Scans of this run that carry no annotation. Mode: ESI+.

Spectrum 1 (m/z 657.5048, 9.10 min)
152.078   675; 279.241   694
291.219   712; 295.218   601
295.245   888; 342.210   518
356.344   657; 382.256   583
401.246   786; 402.237   611
411.338   638; 411.378   750
619.525   620; 654.489   1471
654.549   2423; 655.483   1091
655.548   694; 657.505   10000

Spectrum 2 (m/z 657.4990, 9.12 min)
123.105   269; 171.115   242
185.087   295; 253.174   238
337.267   317; 372.213   225
375.213   277; 401.204   273
402.241   260; 411.352   414
421.375   277; 637.513   366
653.524   225; 654.446   286
654.523   907; 654.963   264
655.493   1299; 657.505   10000

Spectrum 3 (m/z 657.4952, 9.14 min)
177.119   1161; 219.154   1120
246.116   1265; 251.157   1141
298.236   1867; 319.275   1099
326.302   1431; 329.200   1203
365.274   1888; 383.310   1203
401.228   2799; 412.398   1369
547.297   1348; 603.398   1224
639.565   1141; 654.515   2758
654.562   1431; 655.471   10000

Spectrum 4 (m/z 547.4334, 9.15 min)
137.133   4224; 173.114   3968
235.202   4827; 237.115   4310
249.259   4827; 293.199   4224
295.223   6726; 319.214   9141
320.224   4744; 337.107   8794
378.023   4397; 430.363   4224
432.380   4397; 489.334   6379
533.432   5173; 545.343   9827
545.407   8877; 545.439   10000

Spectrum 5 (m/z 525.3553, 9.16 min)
225.151   1283; 227.163   1211
239.223   1792; 243.136   1283
243.158   969; 246.162   823
281.171   1719; 312.204   872
343.290   1041; 425.363   847
487.477   992; 509.397   1913
509.459   1235; 522.485   1962
523.234   944; 523.400   847
523.451   896; 525.353   10000

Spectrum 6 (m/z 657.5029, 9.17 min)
118.053   797; 307.225   787
324.327   657; 325.323   657
329.172   776; 339.281   582
340.101   560; 344.290   560
411.376   1132; 473.662   571
637.457   884; 638.495   614
654.533   1024; 655.138   840
655.369   614; 655.424   916
655.490   6680; 657.500   10000

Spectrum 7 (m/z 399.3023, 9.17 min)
95.085   1526; 114.070   1356
187.152   1780; 189.123   989
199.046   1271; 296.926   1102
328.309   311; 359.328   1243
381.333   1328; 383.248   1497
383.356   1808; 397.348   1440
397.377   1610; 399.308   10000

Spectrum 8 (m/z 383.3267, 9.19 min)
109.105   1270; 119.073   871
152.149   871; 158.111   1004
161.094   890; 163.104   871
163.142   1439; 171.099   1061
173.093   890; 221.187   1155
247.251   1004; 248.221   909
253.234   587; 312.182   568
347.225   1174; 367.347   625
381.348   795; 383.329   10000

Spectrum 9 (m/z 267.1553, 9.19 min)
95.065   5446; 121.101   2025
226.256   6332; 231.097   6332
250.139   3924; 251.219   10000

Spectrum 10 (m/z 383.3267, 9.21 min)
111.114   1488; 121.092   964
175.112   909; 217.165   1130
247.212   1460; 297.264   1047
312.338   1323; 317.662   689
326.261   909; 338.331   2232
364.383   1516; 379.780   469
381.197   992; 383.328   10000

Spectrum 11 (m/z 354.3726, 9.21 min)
88.075   490; 153.055   533
164.083   370; 205.186   181
209.784   164; 255.081   258
261.255   232; 310.309   456
354.368   10000

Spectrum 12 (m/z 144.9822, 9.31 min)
103.953   361; 121.933   1445
121.966   6177; 123.956   2198
131.965   1868; 144.981   10000

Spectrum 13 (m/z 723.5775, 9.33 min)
173.146   300; 175.134   266
213.118   252; 223.207   269
236.143   327; 247.238   242
283.262   262; 297.246   273
413.392   238; 425.319   242
441.366   238; 443.339   664
474.332   242; 708.576   412
721.373   273; 721.554   3276
721.634   323; 723.573   10000

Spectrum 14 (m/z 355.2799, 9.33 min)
156.961   436; 179.088   448
269.176   218; 280.236   482
283.336   207; 299.177   471
336.219   459; 353.212   379
353.342   276; 353.371   321
355.279   10000

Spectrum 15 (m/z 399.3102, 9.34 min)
219.208   6826; 295.139   8536
337.074   10000; 380.312   5120
397.427   6826

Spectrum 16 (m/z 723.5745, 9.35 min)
189.092   242; 283.156   234
284.266   287; 339.255   230
365.136   227; 380.322   242
411.355   268; 441.334   280
443.338   306; 445.312   332
472.358   264; 474.377   268
705.564   246; 708.560   457
720.529   302; 720.598   593
721.561   3086; 723.565   10000

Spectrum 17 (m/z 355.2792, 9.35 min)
163.097   1103; 284.953   1031
308.264   1199; 353.225   671
355.278   10000

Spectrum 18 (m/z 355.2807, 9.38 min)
240.055   986; 255.210   817
291.262   889; 353.213   2188
353.275   1202; 355.278   10000

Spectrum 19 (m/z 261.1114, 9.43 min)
200.198   10000

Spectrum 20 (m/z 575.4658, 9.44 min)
107.088   416; 177.132   250
189.108   397; 265.249   400
277.213   320; 295.231   428
296.305   306; 297.254   288
317.205   430; 319.224   1688
320.225   323; 366.146   203
405.364   339; 405.385   318
572.431   257; 573.439   1333
573.520   246; 575.464   10000

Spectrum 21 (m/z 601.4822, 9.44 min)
159.126   359; 227.202   571
273.255   372; 291.196   332
317.137   339; 317.214   1859
318.191   624; 318.236   378
319.223   2065; 320.232   564
347.278   345; 365.139   664
428.361   564; 581.480   332
598.502   345; 599.388   1753
599.463   6499; 601.476   10000

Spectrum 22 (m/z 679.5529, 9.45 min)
94.076   388; 135.119   418
318.189   347; 326.996   353
337.106   3682; 338.113   909
365.016   514; 365.085   843
365.134   6250; 366.081   496
366.141   1888; 367.126   478
367.151   502; 399.311   574
676.570   490; 677.163   388
677.528   4973; 679.555   10000

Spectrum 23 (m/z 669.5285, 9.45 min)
96.088   342; 190.111   249
207.132   405; 227.201   298
259.081   325; 297.212   267
299.261   342; 365.153   369
387.264   356; 471.377   307
493.387   298; 509.359   338
545.369   298; 604.055   271
666.489   289; 667.519   654
667.578   329; 669.527   10000

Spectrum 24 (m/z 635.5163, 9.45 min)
110.097   1060; 189.115   999
211.172   925; 213.146   801
277.206   1110; 279.227   1738
295.229   986; 297.245   3638
307.265   1431; 323.310   826
324.299   1714; 337.270   2502
339.273   1159; 396.713   863
599.455   986; 633.386   1418
633.509   7656; 635.516   10000

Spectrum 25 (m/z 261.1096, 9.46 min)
261.115   10000; 261.149   3687
261.216   1126

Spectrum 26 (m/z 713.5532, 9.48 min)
83.090   318; 131.169   280
132.102   318; 154.128   291
169.122   484; 227.207   307
237.026   328; 255.208   285
279.204   291; 297.244   307
323.257   328; 333.167   296
369.221   280; 590.330   301
655.477   285; 710.479   527
711.582   1475; 713.548   10000

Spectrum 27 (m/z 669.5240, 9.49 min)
96.092   207; 115.089   167
117.074   178; 119.090   221
205.189   185; 265.268   250
280.234   178; 313.273   189
321.284   156; 353.261   170
441.315   243; 469.341   181
479.235   239; 583.398   254
653.606   239; 667.451   239
667.531   765; 669.527   10000

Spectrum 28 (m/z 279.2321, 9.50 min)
95.086   10000; 107.093   1724
109.086   3878; 149.088   3449
151.109   4912; 189.155   1551
205.099   2327; 218.104   3361
219.204   3793; 263.255   1121

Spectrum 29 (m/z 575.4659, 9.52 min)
183.140   404; 189.109   671
195.140   547; 223.200   479
235.181   534; 239.213   373
277.222   715; 279.240   851
292.213   559; 295.228   845
297.242   1429; 319.168   392
319.225   1349; 405.373   709
446.417   504; 459.383   671
573.440   839; 575.462   10000

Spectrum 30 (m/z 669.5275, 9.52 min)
90.053   454; 117.089   318
123.058   248; 174.150   374
183.105   327; 207.144   318
297.240   253; 366.081   318
396.313   281; 409.267   267
413.209   304; 418.363   332
666.541   384; 667.433   267
667.469   482; 667.514   1016
667.556   912; 669.529   10000

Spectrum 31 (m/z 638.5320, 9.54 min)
97.099   740; 154.115   389
183.135   1079; 185.137   445
251.238   1029; 261.198   473
262.224   450; 279.229   6772
280.239   1035; 297.242   10000
298.247   1941; 299.232   423
353.270   417; 354.276   412
561.490   400; 635.439   984
635.513   2969; 636.537   1636

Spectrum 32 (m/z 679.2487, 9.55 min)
180.072   489; 187.114   393
243.097   867; 334.196   363
336.915   371; 336.957   378
337.106   4248; 338.104   593
365.136   10000; 366.140   1882
379.246   378; 426.304   445
482.388   430; 593.440   408
597.930   652; 675.470   430
677.448   1379; 677.526   4211

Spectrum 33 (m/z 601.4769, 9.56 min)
95.080   180; 227.195   403
298.223   196; 298.258   138
306.206   114; 317.190   138
317.208   131; 319.147   129
319.180   151; 319.221   817
320.222   225; 321.200   127
333.275   138; 440.922   154
549.444   122; 599.446   574
599.471   492; 601.474   10000

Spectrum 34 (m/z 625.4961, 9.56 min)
192.143   229; 206.965   220
323.304   458; 336.219   177
337.104   325; 337.132   244
337.255   224; 337.305   253
342.146   196; 384.954   220
394.260   177; 423.367   210
471.284   229; 582.616   210
622.528   248; 623.435   592
623.498   645; 625.497   10000

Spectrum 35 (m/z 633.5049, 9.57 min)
109.103   1581; 179.140   1225
279.232   1601; 283.269   2115
290.229   1067; 293.184   1087
323.193   1799; 323.284   1997
337.282   1245; 341.195   2154
349.246   1206; 351.252   3024
597.434   1561; 617.485   1442
617.514   1265; 630.445   2213
630.485   2095; 631.480   10000

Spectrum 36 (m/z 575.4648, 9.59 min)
194.126   709; 219.140   778
227.200   1685; 234.223   1046
249.190   523; 263.209   674
263.240   523; 276.203   592
293.206   720; 297.246   1556
312.284   709; 319.222   4099
321.222   720; 436.309   685
572.382   581; 573.408   767
573.465   627; 575.462   10000

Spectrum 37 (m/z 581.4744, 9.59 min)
175.137   394; 177.168   410
179.152   366; 183.135   626
228.198   466; 233.218   743
251.243   582; 261.223   565
267.161   510; 279.179   382
279.238   743; 280.238   466
297.227   1292; 299.248   382
564.468   366; 579.452   515
579.502   432; 581.471   10000

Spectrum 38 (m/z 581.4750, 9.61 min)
107.093   217; 124.122   166
149.118   217; 208.206   199
233.229   262; 243.205   220
267.139   282; 279.228   636
280.231   226; 283.265   244
297.207   247; 297.242   1154
299.208   351; 299.244   187
395.352   169; 578.464   178
579.467   265; 581.474   10000

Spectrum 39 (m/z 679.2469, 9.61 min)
133.072   558; 233.055   649
233.083   586; 277.178   604
337.030   531; 337.100   3733
338.118   2343; 365.052   576
365.135   10000; 365.718   503
366.139   4182; 401.305   695
402.270   522; 423.352   640
585.509   522; 676.540   649
677.477   595; 677.543   1327

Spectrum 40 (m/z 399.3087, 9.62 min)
109.101   2542; 121.104   1857
163.051   1466; 164.137   2052
246.236   1108; 247.243   1628
255.195   2703; 255.224   2183
302.247   1597; 337.099   1271
341.278   1172; 381.351   912
397.334   1759; 397.387   1172
399.311   10000

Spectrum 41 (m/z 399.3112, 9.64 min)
109.105   8818; 259.254   6274
314.290   7288; 381.336   10000
397.149   4237; 397.276   6274

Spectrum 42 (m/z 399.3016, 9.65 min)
163.154   10000; 276.170   7648
376.165   6766; 379.298   4264
397.252   4561

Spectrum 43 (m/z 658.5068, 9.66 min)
141.133   4150; 206.188   3482
223.029   5557; 275.075   3333
309.186   3038; 320.198   6076
320.224   7998; 375.235   5113
376.263   5038; 381.219   3333
464.372   3260; 623.446   6520
655.383   4816; 655.468   4372
655.533   7408; 656.461   5260
656.522   9406; 658.512   10000

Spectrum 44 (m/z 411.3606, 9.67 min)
121.099   10000; 161.099   7210
163.124   8030; 177.154   8362
229.156   8362; 275.265   8030
329.262   7867; 331.216   5410
352.265   6391; 393.418   6229

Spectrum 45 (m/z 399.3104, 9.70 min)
136.122   1000; 244.175   1046
260.057   1046; 269.226   932
351.112   864; 360.184   932
367.130   1023; 399.309   10000

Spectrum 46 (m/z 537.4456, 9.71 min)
279.246   383; 280.235   483
289.010   443; 291.257   393
298.288   393; 318.734   846
362.953   403; 373.084   574
423.232   332; 452.306   383
453.798   383; 464.465   352
517.147   383; 519.337   373
519.458   383; 535.306   322
535.412   715; 537.445   10000

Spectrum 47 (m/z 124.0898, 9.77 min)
107.082   10000

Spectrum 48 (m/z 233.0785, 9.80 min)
190.971   10000

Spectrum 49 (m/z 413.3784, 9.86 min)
83.049   6987; 96.089   6447
109.063   10000; 112.116   6447
121.105   7092; 130.051   3868
137.098   4835; 148.056   6987
287.282   5053; 299.261   5158
312.191   3761; 343.339   3761
383.448   3761; 395.372   3761
411.239   3761; 411.328   5372
411.375   3546; 411.407   3976

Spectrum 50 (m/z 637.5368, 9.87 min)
121.099   495; 139.113   495
178.128   555; 213.159   485
231.193   594; 260.231   574
293.151   515; 321.122   535
326.188   743; 337.114   703
337.285   643; 507.399   515
530.022   654; 620.539   574
634.355   604; 635.378   654
635.521   1871; 637.528   10000

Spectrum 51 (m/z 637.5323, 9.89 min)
94.082   1298; 156.982   1973
157.118   1757; 217.123   1135
323.296   1649; 325.310   1351
337.077   1216; 339.286   1621
339.322   946; 373.163   1135
407.342   1405; 436.019   1703
443.337   1108; 505.878   973
634.449   1216; 635.462   3000
635.535   4377; 637.536   10000

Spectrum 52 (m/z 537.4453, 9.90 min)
193.182   542; 208.207   1808
252.267   1180; 264.182   695
264.264   8687; 265.122   552
265.263   1522; 279.204   571
284.290   685; 337.074   561
502.483   1447; 503.348   685
520.388   856; 520.503   10000
521.502   3892; 522.490   732
522.529   875; 537.450   9199

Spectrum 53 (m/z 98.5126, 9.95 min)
86.991   7017; 87.004   10000
87.994   4561; 96.999   7192

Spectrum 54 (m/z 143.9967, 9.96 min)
97.972   1523; 114.957   1587
115.960   4253; 116.962   1555
117.981   3777; 118.989   1365
119.949   1873; 121.939   1650
121.965   10000; 122.009   3142
125.963   1777; 132.938   1904
132.970   7681; 133.975   2476
133.996   1587; 134.963   2539
135.992   2317; 138.008   1396

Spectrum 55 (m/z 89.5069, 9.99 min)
77.998   1156; 87.005   10000
88.000   573

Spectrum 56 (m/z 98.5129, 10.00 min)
78.002   10000; 86.974   9458
87.033   7295; 88.064   2162
89.942   5542

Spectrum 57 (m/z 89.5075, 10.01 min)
77.997   1918; 81.939   879
87.006   10000; 87.988   605
88.006   411

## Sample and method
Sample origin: Homo sapiens
Mass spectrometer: maXis
This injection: treatment: decomposition of donor body outdoors; method: reverse phase C18, positive ESI, maXis II; extract: 80% methanol; clinical group: deceased; material: skin swab
Data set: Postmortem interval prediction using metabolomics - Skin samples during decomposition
